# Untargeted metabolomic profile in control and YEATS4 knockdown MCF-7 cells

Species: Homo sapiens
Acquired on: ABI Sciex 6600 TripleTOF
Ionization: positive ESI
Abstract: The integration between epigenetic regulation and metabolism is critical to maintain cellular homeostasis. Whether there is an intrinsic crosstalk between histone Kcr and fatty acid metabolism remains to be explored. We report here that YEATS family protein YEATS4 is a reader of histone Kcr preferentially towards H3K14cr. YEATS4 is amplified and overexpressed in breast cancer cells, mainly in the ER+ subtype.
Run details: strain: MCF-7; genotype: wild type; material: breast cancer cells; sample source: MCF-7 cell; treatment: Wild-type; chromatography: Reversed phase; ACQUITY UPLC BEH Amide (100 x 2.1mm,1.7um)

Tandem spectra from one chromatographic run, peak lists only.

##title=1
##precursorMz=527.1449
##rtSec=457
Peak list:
136.064/0.05
146.984/0.09
206.064/1.00
//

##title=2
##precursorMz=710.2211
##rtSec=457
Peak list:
86.096/0.04
104.111/0.06
146.988/0.04
206.064/0.80
389.137/1.00
710.215/0.04
//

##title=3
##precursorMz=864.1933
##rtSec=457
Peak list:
108.075/0.09
132.104/0.09
162.973/0.09
220.078/0.18
222.042/0.09
241.156/0.09
360.871/0.09
363.112/0.09
374.158/0.09
389.143/0.93
390.291/0.09
433.482/0.09
438.282/0.09
439.026/0.09
459.179/0.09
469.436/0.09
518.222/0.09
540.643/0.09
543.096/1.00
549.393/0.09
617.616/0.09
627.910/0.09
652.645/0.09
670.691/0.09
695.687/0.09
710.203/0.09
713.721/0.09
717.386/0.09
723.093/0.09
755.444/0.09
786.319/0.09
802.432/0.09
804.484/0.09
806.702/0.09
806.913/0.09
864.200/0.27
//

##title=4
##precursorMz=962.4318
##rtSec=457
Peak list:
164.039/0.02
168.070/0.02
172.853/0.02
184.087/0.02
185.089/0.02
187.868/0.02
188.240/0.02
204.096/0.03
208.758/0.02
212.073/0.02
216.180/0.02
330.099/0.02
334.285/0.02
366.147/0.03
367.159/0.03
397.003/0.02
397.978/0.02
398.662/0.02
405.199/0.02
406.660/0.02
407.096/0.02
435.227/0.08
508.383/0.02
508.706/0.02
528.229/0.06
543.106/0.03
548.448/0.03
608.912/0.02
613.867/0.02
672.158/0.03
800.395/0.03
864.192/0.06
864.481/0.03
944.419/0.03
959.457/0.03
962.437/1.00
//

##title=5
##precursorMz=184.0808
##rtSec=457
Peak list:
45.035/0.13
60.083/0.12
71.076/0.31
86.100/0.94
98.987/0.60
104.111/0.07
125.005/1.00
166.070/0.04
184.081/0.03
//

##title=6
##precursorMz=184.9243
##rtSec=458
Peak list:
45.034/0.08
46.038/0.05
60.083/0.08
61.086/0.07
71.075/0.16
72.078/0.20
80.974/0.03
86.100/0.30
87.103/1.00
98.987/0.77
105.114/0.06
125.005/0.90
126.008/0.39
167.071/0.05
//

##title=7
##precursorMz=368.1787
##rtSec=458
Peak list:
86.097/0.06
87.101/0.08
104.109/0.19
105.113/0.17
125.002/0.06
184.079/0.98
185.084/1.00
//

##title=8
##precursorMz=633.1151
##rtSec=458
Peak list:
104.111/0.08
105.114/0.20
125.002/0.03
184.079/1.00
185.084/0.56
206.060/0.03
286.031/0.04
443.094/0.03
572.142/0.12
//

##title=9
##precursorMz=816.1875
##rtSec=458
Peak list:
86.096/0.10
104.108/0.15
184.077/0.25
195.124/0.10
198.080/0.10
206.062/0.10
226.263/0.10
267.063/0.10
309.118/0.10
367.148/1.00
389.148/0.20
403.788/0.05
405.097/0.05
410.042/0.10
413.204/0.05
414.783/0.05
416.115/0.05
416.898/0.05
420.196/0.05
428.053/0.15
466.745/0.10
469.116/0.20
493.090/0.10
502.702/0.10
517.732/0.10
521.320/0.10
661.698/0.10
716.912/0.10
726.718/0.10
747.108/0.10
780.164/0.10
785.252/0.10
788.610/0.10
794.609/0.10
798.345/0.10
799.159/0.10
//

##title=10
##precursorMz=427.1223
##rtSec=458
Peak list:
86.097/0.12
104.111/0.04
244.050/1.00
350.035/0.17
368.045/0.17
409.115/0.08
427.121/0.05
//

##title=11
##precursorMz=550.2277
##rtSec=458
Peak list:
104.109/0.35
184.079/0.26
244.052/0.03
367.153/1.00
//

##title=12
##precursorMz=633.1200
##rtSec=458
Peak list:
104.114/0.06
184.081/1.00
206.060/0.08
286.033/0.18
287.194/0.04
367.148/0.37
535.118/0.04
572.139/0.07
//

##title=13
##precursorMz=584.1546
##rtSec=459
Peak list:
130.055/0.04
170.051/0.04
177.038/0.13
184.077/0.07
204.040/0.07
211.030/0.24
227.073/0.10
231.048/0.29
235.030/0.28
245.083/0.06
261.062/0.05
265.044/0.07
277.058/0.27
279.076/0.08
280.049/0.06
305.040/0.80
306.094/0.03
340.078/0.03
352.078/0.08
355.088/0.16
362.057/0.08
380.072/0.48
406.079/0.08
409.098/0.04
434.082/0.18
437.097/0.10
446.086/0.07
455.108/1.00
464.104/0.04
491.114/0.05
509.122/0.89
566.147/0.07
567.127/0.04
584.158/0.62
//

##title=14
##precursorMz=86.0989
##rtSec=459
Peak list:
41.025/0.06
42.035/0.13
43.045/0.06
44.020/0.05
45.960/0.05
46.923/0.05
47.966/0.05
50.980/0.05
51.922/0.05
52.957/0.05
53.946/0.06
54.975/0.05
56.050/1.00
58.065/0.05
61.047/0.06
62.976/0.05
63.082/0.05
65.008/0.06
68.056/0.05
70.065/0.19
71.072/0.19
72.016/0.05
74.001/0.05
77.104/0.05
78.002/0.05
80.010/0.05
80.933/0.05
83.040/0.05
84.058/0.06
86.097/0.13
//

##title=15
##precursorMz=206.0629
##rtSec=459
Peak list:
56.052/0.06
71.075/0.47
86.099/1.00
146.989/0.10
//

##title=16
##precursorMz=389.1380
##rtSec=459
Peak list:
86.099/0.08
104.108/0.37
122.074/0.04
128.073/0.05
129.061/0.06
146.987/0.43
152.057/0.13
206.064/1.00
225.135/0.08
273.149/0.04
//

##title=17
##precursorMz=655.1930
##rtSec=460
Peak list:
104.112/0.26
122.071/0.18
126.058/0.18
141.001/0.18
146.984/0.35
184.077/0.96
185.082/0.26
199.078/0.18
206.060/0.94
241.082/0.18
283.907/0.09
286.766/0.09
289.040/0.09
298.109/0.18
308.017/0.59
312.982/0.09
319.711/0.09
324.235/0.09
340.075/0.18
348.097/0.18
350.111/0.18
355.093/0.18
376.083/0.18
451.102/0.26
462.788/0.18
472.406/0.26
489.011/0.18
505.134/0.18
508.117/0.18
526.144/0.52
557.613/0.18
562.142/0.18
575.360/0.18
579.122/0.18
580.160/0.82
655.189/1.00
//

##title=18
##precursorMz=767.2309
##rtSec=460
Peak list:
184.081/1.00
//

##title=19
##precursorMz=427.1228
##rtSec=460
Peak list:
86.100/0.12
104.111/0.04
244.050/1.00
350.037/0.20
368.045/0.17
409.115/0.08
427.123/0.03
//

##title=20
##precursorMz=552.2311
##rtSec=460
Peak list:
45.047/0.04
84.046/0.04
86.097/0.05
104.109/0.12
105.118/0.07
106.119/0.07
130.165/0.04
184.079/0.13
184.976/0.04
185.080/0.05
186.085/0.09
231.055/0.04
243.054/0.04
244.048/1.00
245.019/0.04
273.028/0.04
281.068/0.04
319.088/0.04
350.034/0.11
355.072/0.04
367.161/0.17
368.053/0.16
368.164/0.11
369.159/0.38
409.120/0.09
419.801/0.04
422.087/0.04
423.116/0.05
427.129/0.07
454.023/0.04
477.109/0.05
//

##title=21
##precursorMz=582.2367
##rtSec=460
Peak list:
86.100/0.10
126.060/0.10
136.067/0.10
171.080/0.10
184.083/1.00
185.078/0.05
243.826/0.05
245.052/0.05
249.035/0.05
249.265/0.05
249.734/0.10
250.098/0.32
298.108/0.19
303.013/0.05
309.103/0.05
311.249/0.05
312.743/0.05
313.716/0.05
327.706/0.05
335.797/0.05
340.288/0.05
344.425/0.05
347.695/0.05
351.132/0.05
352.141/0.05
355.085/0.05
356.939/0.05
361.077/0.05
364.814/0.05
378.127/0.10
378.378/0.10
391.097/0.10
399.162/0.55
433.174/0.10
453.089/0.10
484.072/0.10
//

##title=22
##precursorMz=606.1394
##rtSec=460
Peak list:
86.101/0.02
92.110/0.02
104.111/0.02
152.062/0.02
173.140/0.01
173.953/0.01
182.137/0.02
184.077/0.10
204.094/0.02
206.060/0.02
216.848/0.01
217.073/0.01
231.070/0.01
233.013/0.01
250.102/0.02
296.093/0.05
333.029/0.06
346.026/0.01
349.233/0.01
350.937/0.02
351.171/0.01
367.137/0.02
370.043/0.02
377.070/0.05
456.055/0.02
458.204/0.01
458.709/0.01
477.094/0.30
506.136/0.06
507.996/0.02
527.102/0.01
531.107/0.02
588.135/0.03
589.121/0.02
604.260/0.02
606.148/1.00
//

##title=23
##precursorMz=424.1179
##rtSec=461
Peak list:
84.047/0.05
128.021/0.05
130.053/0.08
146.991/0.05
156.016/0.11
162.024/0.11
167.011/0.05
174.025/0.11
175.007/0.05
190.022/0.05
192.038/0.75
213.044/0.05
214.026/0.49
231.057/0.05
232.043/0.05
240.040/0.05
241.036/0.18
250.049/0.05
258.059/0.05
259.047/1.00
260.036/0.21
277.070/0.05
295.073/0.18
297.064/0.05
303.084/0.05
304.044/0.05
321.087/0.05
343.070/0.05
347.232/0.05
349.094/0.23
406.104/0.05
//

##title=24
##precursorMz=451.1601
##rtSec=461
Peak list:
79.961/0.14
103.929/0.14
104.132/0.14
156.018/0.14
174.027/0.14
175.867/0.14
180.140/0.14
184.079/0.28
189.900/0.14
192.036/0.57
200.944/0.28
213.048/0.28
214.028/0.14
226.248/0.14
232.028/0.14
238.047/0.14
251.104/0.28
259.056/0.28
260.032/0.14
268.086/1.00
277.060/0.14
278.107/0.12
281.134/0.12
290.969/0.14
295.073/0.14
306.091/0.14
309.165/0.14
323.825/0.14
332.955/0.28
349.086/0.14
353.059/0.14
361.069/0.14
362.105/0.14
374.993/0.28
392.081/0.28
426.012/0.14
//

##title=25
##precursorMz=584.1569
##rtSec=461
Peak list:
130.053/0.06
170.049/0.09
177.038/0.32
204.042/0.09
205.016/0.06
211.028/0.24
227.077/0.14
231.052/0.31
235.034/0.17
243.052/0.05
245.087/0.05
257.085/0.05
261.064/0.06
265.044/0.08
277.063/0.20
279.083/0.15
280.051/0.08
287.025/0.05
305.039/0.60
333.091/0.05
352.072/0.09
355.093/0.22
362.063/0.15
380.078/0.45
388.068/0.05
406.107/0.09
409.092/0.06
434.090/0.20
437.094/0.08
446.086/0.06
455.116/1.00
509.125/1.00
521.127/0.06
566.147/0.08
567.147/0.08
584.161/0.94
//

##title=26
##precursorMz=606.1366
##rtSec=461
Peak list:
51.077/0.05
56.907/0.05
130.055/0.09
170.054/0.05
177.041/0.09
177.850/0.05
179.050/0.05
184.085/0.09
204.092/0.05
224.971/0.09
231.059/0.09
235.032/0.09
243.067/0.05
261.062/0.09
277.058/0.09
279.083/0.05
284.033/0.09
285.045/0.05
305.039/0.14
305.356/0.05
306.086/0.05
331.300/0.05
355.096/0.09
362.065/0.09
377.073/0.14
380.072/0.30
434.093/0.09
446.086/0.09
455.113/0.34
477.094/0.29
506.129/0.09
509.125/0.23
584.161/0.35
587.999/0.09
588.132/0.09
606.137/1.00
//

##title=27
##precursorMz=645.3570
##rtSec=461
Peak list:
72.085/0.24
86.099/0.16
102.059/0.16
134.048/0.16
162.964/0.08
168.218/0.08
171.857/0.08
177.912/0.08
183.117/0.08
184.077/0.24
193.865/0.08
195.100/0.08
198.155/0.08
208.093/0.08
222.040/0.16
233.116/0.32
340.106/0.08
362.162/0.08
367.145/0.16
387.063/0.24
462.081/0.16
464.779/0.16
470.304/0.16
472.745/0.16
473.204/0.16
516.112/0.16
520.290/0.16
522.289/0.16
529.298/0.76
529.796/0.24
569.821/0.16
570.123/0.16
578.841/0.32
579.334/0.16
606.130/0.32
645.355/1.00
//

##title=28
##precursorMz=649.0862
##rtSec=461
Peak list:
104.109/0.60
169.189/0.20
182.109/0.20
184.073/0.80
186.956/0.20
195.910/0.20
200.045/0.20
202.831/0.20
206.068/0.40
209.966/0.20
210.265/0.20
212.235/0.20
220.898/0.20
222.038/0.60
223.092/0.20
224.063/0.20
227.024/0.20
252.942/0.40
295.948/0.20
296.930/0.20
300.691/0.20
303.170/0.20
359.279/0.20
367.167/0.40
368.166/0.40
369.986/0.20
379.828/0.20
389.142/1.00
406.368/0.40
465.952/0.20
480.677/0.40
487.129/0.20
541.659/0.40
551.087/0.40
645.369/0.60
649.084/0.80
//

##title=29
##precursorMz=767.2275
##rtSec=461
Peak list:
184.079/1.00
//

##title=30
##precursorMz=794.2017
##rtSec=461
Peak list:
104.108/0.08
184.075/0.31
197.909/0.06
367.151/1.00
368.169/0.06
389.131/0.06
428.792/0.06
722.816/0.06
745.089/0.06
//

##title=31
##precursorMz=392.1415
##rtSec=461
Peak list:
84.046/0.40
86.099/0.20
88.041/0.20
102.059/0.30
104.109/0.72
107.865/0.20
110.073/0.30
125.000/0.20
129.068/0.20
134.048/0.20
148.068/0.20
149.032/0.40
150.031/0.30
155.089/0.20
172.078/0.20
181.064/0.20
184.083/1.00
190.049/0.20
199.084/0.30
206.064/0.50
209.059/0.30
216.198/0.10
217.088/0.50
218.010/0.10
218.197/0.20
219.180/0.10
233.067/0.20
245.078/0.30
248.846/0.20
255.991/0.20
258.845/0.20
292.256/0.20
293.107/0.20
310.117/0.20
344.391/0.20
368.007/0.20
//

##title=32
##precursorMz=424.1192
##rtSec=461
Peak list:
84.047/0.05
114.004/0.03
130.053/0.07
156.014/0.13
162.024/0.05
174.029/0.10
175.011/0.04
190.022/0.03
192.038/0.72
213.040/0.04
214.024/0.44
231.052/0.05
232.034/0.08
241.036/0.14
259.049/1.00
260.034/0.19
277.060/0.14
278.041/0.03
295.071/0.13
297.061/0.03
331.067/0.03
349.081/0.16
//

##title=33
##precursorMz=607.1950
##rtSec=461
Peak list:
184.079/1.00
192.042/0.03
214.024/0.04
259.049/0.03
//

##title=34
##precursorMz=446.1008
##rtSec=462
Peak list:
86.099/0.03
104.112/0.03
132.096/0.03
152.041/0.03
159.066/0.05
167.044/0.07
172.996/0.08
177.071/0.03
184.083/0.05
203.045/0.05
221.059/0.14
242.014/0.03
251.075/0.09
260.027/0.08
264.079/0.03
278.086/0.16
279.071/0.31
296.100/0.26
299.048/0.07
317.053/0.60
330.081/0.07
349.083/0.03
371.068/0.05
383.070/0.03
389.084/0.08
401.079/0.11
428.082/0.11
429.066/0.05
446.101/1.00
//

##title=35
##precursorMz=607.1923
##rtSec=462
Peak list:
184.081/1.00
//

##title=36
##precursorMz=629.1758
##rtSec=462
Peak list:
146.987/0.05
184.079/0.35
206.064/1.00
629.178/0.08
//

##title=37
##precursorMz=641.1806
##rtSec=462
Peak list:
96.066/0.06
104.112/0.06
146.989/0.06
171.816/0.06
177.039/0.11
179.057/0.06
184.081/0.08
204.094/0.06
206.064/0.16
211.028/0.11
227.077/0.08
231.055/0.14
235.028/0.06
280.056/0.06
302.116/0.06
306.079/0.08
306.199/0.06
334.079/0.11
340.075/0.06
355.088/0.28
362.063/0.11
367.169/0.06
409.106/0.39
425.437/0.06
437.103/0.30
464.967/0.06
468.830/0.06
512.148/0.54
538.149/0.15
543.129/0.11
566.144/0.48
569.358/0.08
578.138/0.08
623.175/0.08
632.344/0.08
641.185/1.00
//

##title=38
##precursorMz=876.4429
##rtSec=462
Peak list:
70.067/0.02
184.079/0.03
257.267/0.02
286.340/0.01
287.723/0.01
290.133/0.01
292.328/0.01
292.842/0.01
294.270/0.01
296.282/0.01
298.895/0.01
301.818/0.01
306.930/0.01
313.119/0.02
367.151/0.02
450.028/0.02
457.422/0.02
466.259/0.01
469.161/0.01
484.143/0.01
484.329/0.01
485.347/0.01
490.130/0.01
557.327/0.02
569.459/0.02
623.175/0.01
624.667/0.01
625.401/0.01
673.353/0.02
723.372/0.02
733.263/0.02
858.434/0.02
859.418/0.06
867.922/0.02
873.753/0.02
876.439/1.00
//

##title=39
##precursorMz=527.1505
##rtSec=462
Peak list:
104.112/0.04
146.991/0.05
184.079/0.05
206.064/1.00
388.261/0.04
389.151/0.04
442.067/0.04
//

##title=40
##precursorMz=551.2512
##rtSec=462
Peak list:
104.111/0.46
105.113/0.20
178.034/0.04
184.077/0.40
185.080/0.13
198.095/0.04
206.064/0.06
244.058/0.04
278.224/0.04
287.187/0.04
316.155/0.04
341.216/0.04
367.150/0.69
368.161/1.00
374.299/0.04
400.831/0.04
422.101/0.04
453.113/0.12
533.091/0.04
//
